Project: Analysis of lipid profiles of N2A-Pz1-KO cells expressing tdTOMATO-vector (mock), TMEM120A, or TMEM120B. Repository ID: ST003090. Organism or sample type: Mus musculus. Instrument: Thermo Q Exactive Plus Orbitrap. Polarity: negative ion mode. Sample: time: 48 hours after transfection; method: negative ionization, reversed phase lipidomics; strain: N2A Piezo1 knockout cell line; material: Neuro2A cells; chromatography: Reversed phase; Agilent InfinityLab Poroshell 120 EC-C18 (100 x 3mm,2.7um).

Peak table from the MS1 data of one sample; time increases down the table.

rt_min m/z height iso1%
9.23 461.4039 6.2e4 -
9.25 664.2838 6.0e5 32
9.25 640.2842 3.2e5 -
9.25 713.3527 2.3e5 50
9.25 1047.5476 1.3e5 100
9.25 1081.5526 1.0e5 -
9.25 1105.5520 1.0e5 -
9.25 650.2683 9.0e4 -
9.25 499.9207 8.8e4 -
9.25 534.2617 8.8e4 -
9.25 574.2552 6.6e4 -
9.25 325.2746 6.1e4 -
9.25 608.3564 6.1e4 -
9.26 500.2583 2.7e5 -
9.26 611.3201 2.6e5 30
9.26 527.3251 1.9e5 22
9.26 571.3517 1.4e5 -
9.26 722.2880 1.3e5 51
9.26 514.2935 1.2e5 36
9.26 561.2555 1.0e5 -
9.26 544.3038 9.8e4 -
9.26 417.2409 9.3e4 -
9.26 804.2923 7.9e4 -
9.26 936.5388 7.5e4 -
9.26 497.1669 6.3e4 -
9.27 205.1597 3.3e5 -
9.27 483.2996 2.6e5 44
9.27 746.2878 2.5e5 -
9.27 535.3037 1.6e5 -
9.27 484.3642 1.4e5 39
9.27 482.2540 1.1e5 -
9.27 599.2577 9.0e4 -
9.27 388.3066 7.6e4 -
9.29 439.2732 4.8e5 25
9.29 953.5682 2.1e5 46
9.29 622.3724 1.6e5 41
9.29 479.2861 1.3e5 -
9.29 1027.5806 1.3e5 63
9.29 598.2549 9.4e4 -
9.29 1049.5635 8.5e4 88
